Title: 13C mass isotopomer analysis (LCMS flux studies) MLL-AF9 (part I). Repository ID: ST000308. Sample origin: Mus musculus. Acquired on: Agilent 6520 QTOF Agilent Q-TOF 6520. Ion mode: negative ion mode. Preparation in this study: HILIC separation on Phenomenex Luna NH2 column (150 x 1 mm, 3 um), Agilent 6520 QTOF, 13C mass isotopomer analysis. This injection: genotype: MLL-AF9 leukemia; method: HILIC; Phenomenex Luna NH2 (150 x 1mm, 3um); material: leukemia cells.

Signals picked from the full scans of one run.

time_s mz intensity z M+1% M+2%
807 347.092 1.8e3 - - -
807 698.079 1.6e3 - - -
807 445.133 1.3e3 - - -
807 374.142 1.3e3 - - -
807 515.151 1.2e3 - - -
808 796.545 1.7e3 - - -
808 143.106 1.4e3 - - -
808 579.073 1.2e3 - - -
809 545.061 1.6e3 - - -
809 330.081 1.6e3 - - -
810 473.082 3.6e3 - - -
810 515.279 1.8e3 - - -
810 271.157 1.4e3 - - -
810 487.099 1.3e3 - - -
810 304.062 1.3e3 - - -
811 488.270 1.2e3 - - -
813 503.269 1.4e3 - - -
813 486.249 1.4e3 - - -
813 260.022 1.3e3 - - -
813 316.063 1.2e3 - - -
814 271.100 1.9e3 - - -
814 347.088 1.6e3 - - -
814 372.133 1.4e3 - - -
815 211.930 1.3e3 - - -
818 255.233 2.7e3 - - -
818 579.076 1.3e3 - - -
819 174.954 3.1e3 - - -
821 513.288 1.4e3 - - -
822 214.913 2.7e3 - - -
822 331.918 2.5e3 - - -
822 356.990 1.3e3 - - -
823 148.862 3.0e3 - - -
823 356.993 1.4e3 - - -
825 338.895 2.2e3 - - -
825 423.093 1.3e3 - - -
825 275.935 1.3e3 - - -
826 234.921 4.7e3 - - -
826 367.270 1.9e3 - - -
827 364.888 1.5e3 - - -
828 255.231 2.8e3 - - -
828 311.910 2.7e3 - - -
828 310.901 1.4e3 - - -
831 652.212 1.4e3 - - -
831 274.880 1.3e3 - - -
832 196.902 2.1e3 - - -
832 519.267 1.2e3 - - -
833 288.908 4.1e3 - - -
833 318.885 1.4e3 - - -
833 268.901 1.2e3 - - -
834 378.133 2.8e3 1 19 -
834 396.864 1.3e3 - - -
834 579.077 1.3e3 - - -
835 194.954 1.4e3 - - -
835 903.463 1.2e3 2 108 -
836 292.890 2.6e3 - - -
836 128.896 2.3e3 - - -
836 329.921 2.2e3 - - -
836 173.956 2.2e3 - - -
837 163.837 1.3e3 - - -
838 234.922 4.0e3 - - -
838 161.841 3.3e3 - - -
839 276.931 3.8e3 - - -
839 136.935 3.8e3 - - -
839 130.889 2.0e3 - - -
840 618.233 4.7e3 - - -
840 358.155 1.2e3 - - -
841 209.933 2.3e3 - - -
842 314.904 4.7e3 - - -
842 233.923 4.1e3 - - -
842 198.953 2.1e3 1 22 -
842 143.106 1.6e3 - - -
842 515.280 1.4e3 - - -
842 310.904 1.4e3 - - -
843 515.284 1.9e3 - - -
844 636.239 4.0e3 - - -
844 119.034 2.8e3 - - -
844 287.910 1.6e3 - - -
844 465.148 1.6e3 - - -
844 155.946 1.3e3 - - -
844 168.914 1.2e3 - - -
845 318.887 1.2e3 - - -
846 310.899 1.6e3 - - -
847 159.844 3.4e3 - - -
847 337.897 2.6e3 - - -
847 364.117 1.2e3 - - -
848 260.918 4.0e3 - - -
848 313.907 2.8e3 - - -
849 440.870 1.3e3 - - -
850 617.238 3.1e3 - - -
850 670.222 3.1e3 1 34 81
850 335.901 2.7e3 - - -
851 270.938 2.1e3 - - -
851 652.210 1.4e3 - - -
852 470.254 2.8e3 - - -
852 488.265 1.2e3 - - -
853 126.903 1.7e3 - - -
853 619.237 1.3e3 - - -
854 522.112 1.3e3 - - -
854 303.075 1.2e3 - - -
854 422.108 1.2e3 - - -
